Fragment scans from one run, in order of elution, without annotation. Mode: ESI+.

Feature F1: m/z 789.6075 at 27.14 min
DOMINANT (> 50 %): 184.073. INTERMEDIATE (10–50 %): 185.076 / 186.078. MINOR (≤ 10 %): 86.096 / 125.000 / 187.081 / 789.616.

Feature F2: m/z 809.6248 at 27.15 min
DOMINANT (> 50 %): 184.073. INTERMEDIATE (10–50 %): 146.982 / 626.520. MINOR (≤ 10 %): 86.096 / 125.000 / 185.077 / 604.538 / 750.512.

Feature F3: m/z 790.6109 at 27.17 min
DOMINANT (> 50 %): 184.073. INTERMEDIATE (10–50 %): 185.077 / 186.078. MINOR (≤ 10 %): 86.096 / 125.000 / 146.981 / 187.081 / 314.306 / 649.523 / 731.504.

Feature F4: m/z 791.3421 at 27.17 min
DOMINANT (> 50 %): 184.073 / 314.305 / 315.308. INTERMEDIATE (10–50 %): 775.316. MINOR (≤ 10 %): 86.096 / 651.531.

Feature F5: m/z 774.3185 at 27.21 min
DOMINANT (> 50 %): 315.309 / 316.312. INTERMEDIATE (10–50 %): 184.073 / 314.306. MINOR (≤ 10 %): 185.076.

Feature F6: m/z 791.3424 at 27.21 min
DOMINANT (> 50 %): 315.309 / 316.312. INTERMEDIATE (10–50 %): 184.073 / 314.305 / 776.321. MINOR (≤ 10 %): 185.077.

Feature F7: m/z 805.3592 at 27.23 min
DOMINANT (> 50 %): 184.073. INTERMEDIATE (10–50 %): 146.982 / 185.077 / 622.491. MINOR (≤ 10 %): 86.096 / 186.078 / 496.269 / 552.331 / 608.398 / 746.493.

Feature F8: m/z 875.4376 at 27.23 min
DOMINANT (> 50 %): 184.073. INTERMEDIATE (10–50 %): 102.127 / 185.076 / 186.077. MINOR (≤ 10 %): 86.029 / 125.000 / 281.711 / 547.430.

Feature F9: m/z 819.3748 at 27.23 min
DOMINANT (> 50 %): 184.073. INTERMEDIATE (10–50 %): 185.076. MINOR (≤ 10 %): 81.047 / 86.096 / 146.982 / 293.065 / 357.339 / 636.544 / 760.540.

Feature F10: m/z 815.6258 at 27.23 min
DOMINANT (> 50 %): 184.073. INTERMEDIATE (10–50 %): 185.077 / 186.078. MINOR (≤ 10 %): 86.096 / 125.000 / 187.081.

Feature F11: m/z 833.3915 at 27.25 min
DOMINANT (> 50 %): 184.073. INTERMEDIATE (10–50 %): 86.096 / 146.981 / 314.305 / 650.520. MINOR (≤ 10 %): 185.076 / 355.069 / 356.071 / 649.516 / 774.513.

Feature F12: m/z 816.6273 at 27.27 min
DOMINANT (> 50 %): 184.073. INTERMEDIATE (10–50 %): 185.077 / 186.078. MINOR (≤ 10 %): 86.096 / 125.000 / 187.081.

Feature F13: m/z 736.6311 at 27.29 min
DOMINANT (> 50 %): 184.073. INTERMEDIATE (10–50 %): 185.076 / 186.078. MINOR (≤ 10 %): 74.096 / 86.096 / 124.999 / 187.080 / 262.254 / 551.333.

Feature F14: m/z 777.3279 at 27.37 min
DOMINANT (> 50 %): 184.073. INTERMEDIATE (10–50 %): 185.076 / 186.078 / 315.308 / 316.311 / 317.314. MINOR (≤ 10 %): 86.096 / 146.981 / 314.305 / 653.536.

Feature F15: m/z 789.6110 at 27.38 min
DOMINANT (> 50 %): 184.073. INTERMEDIATE (10–50 %): 185.076 / 186.078. MINOR (≤ 10 %): 86.096 / 125.000 / 187.081.

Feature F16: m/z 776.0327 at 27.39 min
DOMINANT (> 50 %): 184.073 / 315.308 / 316.311. INTERMEDIATE (10–50 %): 185.077 / 314.305. MINOR (≤ 10 %): 86.096 / 125.000.

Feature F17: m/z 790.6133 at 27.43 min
DOMINANT (> 50 %): 184.073. INTERMEDIATE (10–50 %): 185.077 / 186.078. MINOR (≤ 10 %): 86.096 / 125.000 / 146.982 / 187.081 / 607.505 / 731.501.

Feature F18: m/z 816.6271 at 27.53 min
DOMINANT (> 50 %): 184.073. INTERMEDIATE (10–50 %): 86.096 / 146.982 / 185.077 / 186.078 / 633.525 / 757.518. MINOR (≤ 10 %): 125.000 / 187.081 / 307.302.

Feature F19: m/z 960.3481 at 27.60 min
DOMINANT (> 50 %): 87.044. MINOR (≤ 10 %): 154.193 / 252.996 / 328.983 / 378.935 / 412.221 / 625.954 / 647.050 / 669.758.

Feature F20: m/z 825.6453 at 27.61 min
DOMINANT (> 50 %): 184.073. INTERMEDIATE (10–50 %): 185.077 / 186.078. MINOR (≤ 10 %): 86.096 / 125.000.

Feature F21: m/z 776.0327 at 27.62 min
DOMINANT (> 50 %): 184.073 / 315.308 / 316.311. INTERMEDIATE (10–50 %): 314.305 / 384.775 / 385.274 / 426.821 / 468.869 / 510.915 / 514.838.

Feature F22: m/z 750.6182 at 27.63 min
DOMINANT (> 50 %): 184.073. INTERMEDIATE (10–50 %): 146.982 / 185.077 / 186.078 / 361.275. MINOR (≤ 10 %): 88.112 / 187.081 / 387.291 / 390.279 / 626.525.

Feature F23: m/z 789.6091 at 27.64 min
DOMINANT (> 50 %): 184.073. INTERMEDIATE (10–50 %): 185.077 / 186.078. MINOR (≤ 10 %): 86.096 / 125.000 / 187.081.

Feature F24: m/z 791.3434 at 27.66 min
DOMINANT (> 50 %): 184.073. INTERMEDIATE (10–50 %): 314.306 / 315.309. MINOR (≤ 10 %): 86.096 / 146.982 / 609.519 / 651.531 / 733.513 / 775.315.

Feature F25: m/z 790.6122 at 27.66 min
DOMINANT (> 50 %): 184.073. INTERMEDIATE (10–50 %): 185.077 / 186.078. MINOR (≤ 10 %): 86.096 / 124.999 / 146.982 / 187.080 / 607.510 / 731.503.

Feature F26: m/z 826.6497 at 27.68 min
DOMINANT (> 50 %): 184.073. INTERMEDIATE (10–50 %): 185.077 / 186.078. MINOR (≤ 10 %): 86.096 / 125.000 / 187.081.

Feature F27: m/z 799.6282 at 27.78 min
DOMINANT (> 50 %): 184.073. INTERMEDIATE (10–50 %): 185.077 / 186.078. MINOR (≤ 10 %): 86.096 / 125.000 / 187.081.

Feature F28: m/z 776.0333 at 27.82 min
DOMINANT (> 50 %): 184.073 / 315.308 / 316.311. INTERMEDIATE (10–50 %): 314.305 / 384.775 / 510.918. MINOR (≤ 10 %): 185.076 / 426.822 / 468.869 / 483.852.

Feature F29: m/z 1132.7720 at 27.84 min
DOMINANT (> 50 %): 262.253. INTERMEDIATE (10–50 %): 280.266 / 628.605. MINOR (≤ 10 %): 104.014 / 148.190 / 157.063 / 250.254 / 298.244 / 325.874.

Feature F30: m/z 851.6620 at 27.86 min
DOMINANT (> 50 %): 184.073. INTERMEDIATE (10–50 %): 185.077 / 186.078. MINOR (≤ 10 %): 86.096 / 125.000.

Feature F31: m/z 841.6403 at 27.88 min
DOMINANT (> 50 %): 184.073. INTERMEDIATE (10–50 %): 185.077 / 186.078. MINOR (≤ 10 %): 86.096 / 125.000 / 187.081.

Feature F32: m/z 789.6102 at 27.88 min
DOMINANT (> 50 %): 184.073. INTERMEDIATE (10–50 %): 185.076 / 186.078. MINOR (≤ 10 %): 86.096 / 187.081.

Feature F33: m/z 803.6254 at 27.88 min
DOMINANT (> 50 %): 184.073. INTERMEDIATE (10–50 %): 185.076 / 186.078. MINOR (≤ 10 %): 86.096 / 125.000 / 146.981 / 679.556.

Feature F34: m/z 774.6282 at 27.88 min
DOMINANT (> 50 %): 184.073. INTERMEDIATE (10–50 %): 146.982 / 185.076 / 314.305 / 315.308. MINOR (≤ 10 %): 86.096 / 186.078 / 570.545 / 592.527 / 716.517.

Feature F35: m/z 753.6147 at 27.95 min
DOMINANT (> 50 %): 184.073. INTERMEDIATE (10–50 %): 185.077 / 186.078. MINOR (≤ 10 %): 86.096 / 124.999 / 570.550.

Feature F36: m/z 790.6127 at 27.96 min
DOMINANT (> 50 %): 184.073. INTERMEDIATE (10–50 %): 185.077 / 186.078. MINOR (≤ 10 %): 86.096 / 125.000 / 146.982 / 187.080.

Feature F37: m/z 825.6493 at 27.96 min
DOMINANT (> 50 %): 184.073. INTERMEDIATE (10–50 %): 185.076 / 186.078. MINOR (≤ 10 %): 86.096 / 125.000 / 314.305 / 315.310.

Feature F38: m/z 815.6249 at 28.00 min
DOMINANT (> 50 %): 184.073. INTERMEDIATE (10–50 %): 185.076 / 186.078. MINOR (≤ 10 %): 86.096 / 125.000 / 187.081.

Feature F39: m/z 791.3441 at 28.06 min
DOMINANT (> 50 %): 184.073. INTERMEDIATE (10–50 %): 314.306 / 315.310. MINOR (≤ 10 %): 86.096 / 146.982 / 262.253 / 651.538 / 733.519 / 775.326.

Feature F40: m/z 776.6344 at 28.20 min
DOMINANT (> 50 %): 184.073. INTERMEDIATE (10–50 %): 146.982 / 185.077 / 385.275 / 593.536. MINOR (≤ 10 %): 86.096 / 186.078 / 315.310 / 316.313 / 571.554.

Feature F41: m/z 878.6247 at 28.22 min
DOMINANT (> 50 %): 146.981 / 695.560. INTERMEDIATE (10–50 %): 86.096 / 184.073 / 389.303 / 819.552. MINOR (≤ 10 %): 185.077 / 333.279 / 608.869 / 878.617.

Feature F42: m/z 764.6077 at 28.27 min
DOMINANT (> 50 %): 184.073. INTERMEDIATE (10–50 %): 185.077 / 186.078. MINOR (≤ 10 %): 86.096.

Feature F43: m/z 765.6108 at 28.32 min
DOMINANT (> 50 %): 184.073. INTERMEDIATE (10–50 %): 185.077 / 186.078. MINOR (≤ 10 %): 86.096 / 125.000 / 187.081 / 765.613.

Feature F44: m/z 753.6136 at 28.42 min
DOMINANT (> 50 %): 184.073. INTERMEDIATE (10–50 %): 185.076 / 613.554. MINOR (≤ 10 %): 71.086 / 85.101 / 86.096.

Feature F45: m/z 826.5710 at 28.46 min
DOMINANT (> 50 %): 184.073. INTERMEDIATE (10–50 %): 86.096 / 162.956. MINOR (≤ 10 %): 125.000 / 185.076 / 768.505.

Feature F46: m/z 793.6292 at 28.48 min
DOMINANT (> 50 %): 184.073. INTERMEDIATE (10–50 %): 185.076 / 186.078. MINOR (≤ 10 %): 86.096 / 125.000 / 187.081 / 188.082 / 262.253.

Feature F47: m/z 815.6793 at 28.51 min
DOMINANT (> 50 %): 184.073. INTERMEDIATE (10–50 %): 185.077 / 186.078. MINOR (≤ 10 %): 86.096 / 125.000 / 187.081.

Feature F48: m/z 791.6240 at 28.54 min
DOMINANT (> 50 %): 184.073. INTERMEDIATE (10–50 %): 185.077 / 186.078. MINOR (≤ 10 %): 86.096 / 125.000 / 187.081 / 791.631.

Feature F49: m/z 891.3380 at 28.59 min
DOMINANT (> 50 %): 314.305. INTERMEDIATE (10–50 %): 184.073. MINOR (≤ 10 %): 185.076 / 874.305.

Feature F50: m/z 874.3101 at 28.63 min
DOMINANT (> 50 %): 315.308 / 316.311. INTERMEDIATE (10–50 %): 314.305. MINOR (≤ 10 %): 104.070 / 184.073.

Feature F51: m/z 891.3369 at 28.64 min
DOMINANT (> 50 %): 315.308 / 316.311. INTERMEDIATE (10–50 %): 314.305 / 315.270 / 876.317. MINOR (≤ 10 %): 312.058 / 876.136.

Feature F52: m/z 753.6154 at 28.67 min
DOMINANT (> 50 %): 184.073. INTERMEDIATE (10–50 %): 185.077 / 186.078. MINOR (≤ 10 %): 86.096 / 125.000 / 570.550.

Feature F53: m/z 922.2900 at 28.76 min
DOMINANT (> 50 %): 355.070 / 359.028. INTERMEDIATE (10–50 %): 149.045 / 223.063 / 281.050 / 285.009 / 299.062 / 341.018 / 371.102 / 429.089.

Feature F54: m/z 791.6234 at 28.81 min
DOMINANT (> 50 %): 184.073. INTERMEDIATE (10–50 %): 185.077 / 186.078. MINOR (≤ 10 %): 86.096 / 125.000 / 187.081 / 314.306 / 791.630.

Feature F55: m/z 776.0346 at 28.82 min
DOMINANT (> 50 %): 184.073. INTERMEDIATE (10–50 %): 385.774 / 469.862 / 511.915. MINOR (≤ 10 %): 86.096 / 87.870 / 427.823 / 542.902 / 543.908 / 579.937.

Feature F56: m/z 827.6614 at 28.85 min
DOMINANT (> 50 %): 184.073. INTERMEDIATE (10–50 %): 185.076 / 186.078. MINOR (≤ 10 %): 86.096.

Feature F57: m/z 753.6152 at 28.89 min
DOMINANT (> 50 %): 184.073. INTERMEDIATE (10–50 %): 185.076 / 186.078. MINOR (≤ 10 %): 86.096 / 125.000 / 570.550.

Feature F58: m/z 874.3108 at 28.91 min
DOMINANT (> 50 %): 314.305. INTERMEDIATE (10–50 %): 184.073. MINOR (≤ 10 %): 86.096.

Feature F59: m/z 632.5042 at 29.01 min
DOMINANT (> 50 %): 283.206 / 284.209. INTERMEDIATE (10–50 %): 227.143 / 228.147 / 279.102 / 280.104 / 335.164 / 338.262 / 339.267 / 340.272.

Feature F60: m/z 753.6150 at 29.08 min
DOMINANT (> 50 %): 184.073. INTERMEDIATE (10–50 %): 185.076 / 363.289. MINOR (≤ 10 %): 86.096 / 392.292.

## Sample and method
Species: Homo sapiens
MS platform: Orbitrap Eclipse
Sample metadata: material: plasma (NIST SRM 1950 reference material)
Title: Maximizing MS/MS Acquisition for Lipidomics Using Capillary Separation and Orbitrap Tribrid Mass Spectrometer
